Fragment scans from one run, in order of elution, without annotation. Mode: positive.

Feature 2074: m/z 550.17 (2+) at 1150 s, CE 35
420.50 100
419.44 6
418.98 13
418.50 5
290.94 6

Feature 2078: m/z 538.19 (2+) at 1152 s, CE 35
408.45 100
279.00 9

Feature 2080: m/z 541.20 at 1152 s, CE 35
410.53 5
410.25 10
409.96 10
409.00 3
282.00 100

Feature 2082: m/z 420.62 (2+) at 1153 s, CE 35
582.73 8
581.82 4
580.83 15
323.85 4
321.90 11
291.83 44
291.48 26
290.87 100
279.00 3
259.98 15
243.37 16
242.93 5
242.41 26
211.00 8
209.94 10
194.92 10
194.51 4
193.95 15
162.92 5

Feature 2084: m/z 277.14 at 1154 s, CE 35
260.96 11
259.97 100
179.96 3
162.90 10

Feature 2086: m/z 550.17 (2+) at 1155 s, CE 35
420.40 100
290.88 4

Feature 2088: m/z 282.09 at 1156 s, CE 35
281.76 40
265.06 12
264.73 10
264.09 9
263.82 13
261.41 21
252.97 13
247.82 11
243.60 6
242.14 5
241.75 33
240.03 14
239.00 14
237.58 51
234.68 32
233.32 16
232.92 71
232.69 60
232.44 46
232.14 47
225.92 16
211.32 20
205.13 6
200.86 20
200.39 51
184.87 100
184.68 65
181.52 45
177.09 7
165.69 3
162.77 11
119.79 14
85.75 22

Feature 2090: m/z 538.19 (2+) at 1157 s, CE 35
408.85 30
408.41 100
279.04 12

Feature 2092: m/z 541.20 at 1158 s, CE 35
410.44 6
409.86 6
409.41 4
282.01 100

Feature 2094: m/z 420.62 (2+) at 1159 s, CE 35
582.83 9
581.81 6
580.81 21
580.38 5
371.86 5
323.99 6
323.79 6
322.88 4
321.90 13
291.87 48
291.44 34
290.87 100
260.00 23
243.40 15
242.96 5
242.41 33
210.90 5
210.64 3
210.46 4
209.95 13
194.93 15
193.92 18
162.83 4
144.89 5

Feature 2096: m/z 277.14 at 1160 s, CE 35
260.96 10
259.98 100
162.87 9

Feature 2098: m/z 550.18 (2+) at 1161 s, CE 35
420.85 23
420.38 100
419.49 4
290.96 4

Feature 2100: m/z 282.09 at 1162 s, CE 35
264.67 8
262.76 11
261.79 10
261.39 14
259.94 7
254.70 12
243.97 8
242.00 17
240.64 23
235.41 14
234.58 26
234.05 51
233.30 46
232.37 50
232.02 60
231.49 13
223.95 14
222.95 13
221.69 26
221.55 27
220.88 7
219.03 12
208.09 13
205.06 7
202.82 12
202.09 17
200.95 42
200.49 100
185.00 97
184.74 73
181.96 22
168.15 12
150.96 9
126.96 8
119.09 12
103.03 7

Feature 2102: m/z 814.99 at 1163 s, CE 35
619.00 4
616.99 4
616.82 4
535.80 3
533.82 11
531.93 10
531.73 9
457.50 7
457.13 4
455.54 6
441.86 22
440.91 8
439.91 100
438.94 13
437.93 83
348.00 4
347.83 3
345.91 12
343.86 13
341.89 4
259.82 3
244.02 4
242.02 8

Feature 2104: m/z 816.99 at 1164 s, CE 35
620.86 4
619.08 6
618.82 4
535.98 5
535.74 6
534.88 4
533.91 16
531.91 8
458.35 3
457.46 7
457.11 5
455.69 4
455.34 4
443.84 6
442.93 7
441.92 46
440.91 16
439.87 100
438.86 10
437.88 45
347.91 8
345.90 18
343.99 8
343.78 9
259.83 4
243.97 4
241.97 9

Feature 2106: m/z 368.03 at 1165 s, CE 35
322.87 11
321.93 100

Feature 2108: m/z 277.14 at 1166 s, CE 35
260.95 10
259.97 100
162.90 10

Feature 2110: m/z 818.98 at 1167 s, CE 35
786.35 5
679.80 4
622.77 3
621.12 8
620.82 4
618.97 6
537.86 3
536.84 5
535.91 15
534.84 5
534.66 4
533.94 16
531.94 4
459.32 7
457.27 6
443.86 20
442.88 19
441.91 100
440.90 23
439.87 100
438.92 6
437.84 23
347.89 18
347.42 4
347.07 3
345.90 21
343.86 8
243.96 9
241.98 10

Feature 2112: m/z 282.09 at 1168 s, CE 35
270.86 31
267.08 20
266.02 55
265.06 98
264.83 75
264.45 20
263.73 51
263.05 35
262.63 40
261.98 29
261.51 20
260.82 20
259.96 38
257.82 21
246.86 26
246.09 20
245.45 23
245.28 25
243.68 26
241.94 66
240.86 96
239.96 100
239.04 41
234.84 19
233.50 26
233.00 61
232.86 71
232.53 28
231.86 29
223.90 24
212.94 28
212.01 24
200.98 61
200.52 35
199.52 27
184.95 61

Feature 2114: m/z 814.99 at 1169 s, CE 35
621.06 4
619.05 8
618.83 5
616.98 4
533.83 19
531.85 14
457.62 8
457.37 7
457.08 4
455.54 8
455.26 7
441.92 26
440.85 12
439.79 100
438.83 14
437.85 89
347.76 5
345.86 21
343.90 16
341.96 4
243.96 5
241.94 13

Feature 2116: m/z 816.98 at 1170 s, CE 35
620.95 7
619.99 4
619.12 5
535.82 10
533.87 17
531.87 4
459.58 5
457.61 9
455.47 4
443.81 9
442.86 4
441.88 38
440.79 15
439.87 100
439.14 6
438.87 9
437.91 39
349.92 3
347.78 9
346.83 3
345.89 16
344.98 3
343.91 10
243.91 4
241.91 9

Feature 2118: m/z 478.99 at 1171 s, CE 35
460.97 7
455.46 9
438.83 17
437.86 100
432.88 3

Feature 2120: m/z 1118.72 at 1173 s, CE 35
1101.41 100
1101.04 44
1100.59 16
1098.88 9
1098.76 9
1072.23 13
1071.15 10
1070.48 12
1070.03 22
1069.30 15
1064.55 8
1060.64 13
1057.86 10
1053.21 20
1038.45 12
1037.82 12
1004.78 13
1003.33 10
1003.04 11
980.40 21
978.58 15
972.18 18
962.72 14
956.57 20
941.73 15
908.13 30
907.30 11
897.60 13
871.12 10
858.18 9
846.78 10
843.09 10
812.90 10
737.94 12
681.21 9
524.77 20

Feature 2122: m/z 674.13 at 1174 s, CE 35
656.08 4
655.81 3
457.56 4
457.36 5
441.95 17
440.89 6
439.89 32
438.87 4
437.87 6
437.64 4
345.91 3
316.73 4
314.81 4
314.46 5
314.13 4
299.77 3
298.96 33
298.00 20
297.04 100
295.00 6
234.05 7
233.09 48

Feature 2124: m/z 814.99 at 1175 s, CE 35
804.11 4
737.75 5
726.45 3
620.85 3
618.95 8
617.69 5
617.06 3
616.77 4
595.66 3
534.85 5
533.85 9
531.96 14
531.58 4
457.44 6
455.30 3
454.99 4
441.85 18
440.81 6
439.89 100
438.91 15
437.95 85
347.82 3
345.99 14
345.83 14
345.05 4
343.95 17
343.74 12
341.82 6
243.88 8
241.96 10

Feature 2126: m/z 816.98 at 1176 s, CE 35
621.07 4
618.99 6
617.04 4
535.96 6
534.91 5
533.90 14
531.84 5
457.46 7
443.86 4
443.07 3
442.88 3
441.85 39
440.88 14
439.82 100
438.86 6
437.90 36
347.91 6
347.68 4
345.89 17
343.87 14
243.87 5
242.08 4
241.87 5

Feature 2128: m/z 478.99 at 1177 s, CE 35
459.95 3
455.40 10
438.90 16
437.86 100
432.87 5
431.90 3

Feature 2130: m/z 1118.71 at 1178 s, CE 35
1102.59 10
1101.80 18
1101.46 99
1101.20 100
1100.58 15
1100.27 8
1100.09 9
1098.33 10
1093.61 14
1092.53 11
1089.39 13
1086.58 8
1080.55 10
1071.36 19
1043.48 8
1040.50 15
1028.04 13
1020.51 8
1011.48 18
1007.70 8
965.58 19
956.03 17
947.73 11
936.52 18
916.10 12
891.51 16
859.60 14
834.12 8
822.59 16
812.82 16
739.69 9
737.66 10
703.22 8
693.33 14
631.94 8
486.13 10

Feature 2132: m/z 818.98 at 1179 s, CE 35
786.90 3
736.85 3
620.99 5
619.00 5
535.92 7
535.64 6
533.93 9
533.71 9
459.42 5
459.09 3
457.62 5
457.11 4
456.92 3
443.91 13
442.89 11
441.82 80
440.85 15
439.82 100
438.83 4
437.86 22
347.84 11
345.83 16
344.00 6
343.77 7
243.92 6
241.97 5

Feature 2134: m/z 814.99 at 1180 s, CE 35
620.81 4
618.90 6
617.13 3
616.92 4
535.86 4
534.86 3
533.95 15
533.64 4
532.80 3
531.90 7
531.64 7
457.72 6
457.41 7
455.82 4
455.25 5
441.89 25
440.88 9
439.91 100
439.00 16
437.90 64
354.77 3
347.89 5
345.91 20
343.77 14
343.47 3
244.00 5
241.90 10

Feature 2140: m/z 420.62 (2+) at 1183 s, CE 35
582.74 5
580.77 9
323.95 5
321.96 8
291.94 54
291.45 28
291.03 100
260.05 5
243.53 5
242.95 3
242.44 9
210.92 8
209.96 15

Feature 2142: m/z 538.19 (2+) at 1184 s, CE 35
408.90 35
408.45 100
279.04 9

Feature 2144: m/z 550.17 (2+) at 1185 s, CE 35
420.38 100
290.96 10

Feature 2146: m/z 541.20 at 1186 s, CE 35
410.90 10
410.36 20
410.02 20
409.43 9
409.11 7
282.00 100

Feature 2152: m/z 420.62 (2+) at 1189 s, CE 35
582.67 4
581.75 3
580.77 9
323.95 4
321.95 10
291.95 54
291.39 30
290.99 100
259.97 3
243.43 6
242.48 10
210.99 11
210.00 13
193.93 5

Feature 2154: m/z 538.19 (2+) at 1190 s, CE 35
408.89 33
408.37 100
279.04 9

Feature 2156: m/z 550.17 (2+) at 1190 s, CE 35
420.36 100
290.94 8

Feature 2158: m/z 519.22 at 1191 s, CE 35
510.41 10
510.06 11
503.11 67
502.47 17
501.00 16
499.77 21
484.26 12
484.00 21
482.87 12
477.02 14
473.87 10
467.40 9
461.69 9
446.73 9
446.12 11
432.36 11
422.13 33
421.86 33
421.38 50
420.91 21
420.35 18
411.94 14
398.94 10
389.95 37
389.64 39
388.87 22
388.49 30
387.86 16
357.84 9
340.12 16
333.87 12
326.16 10
325.90 28
281.11 20
259.95 100
221.19 12

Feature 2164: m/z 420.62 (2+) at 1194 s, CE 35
582.80 4
580.78 10
323.97 5
322.01 7
291.96 43
291.43 24
290.97 100
260.13 5
243.46 7
242.40 6
210.97 7
210.01 15

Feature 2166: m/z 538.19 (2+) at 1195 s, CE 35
408.86 31
408.37 100
279.08 11

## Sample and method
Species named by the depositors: Lotus japonicus
Mass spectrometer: LTQ-FT (Thermo Fisher Scientific)
This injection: ecotype: MG-20; tissue: stem; organism: Lotus japonicus
Dataset: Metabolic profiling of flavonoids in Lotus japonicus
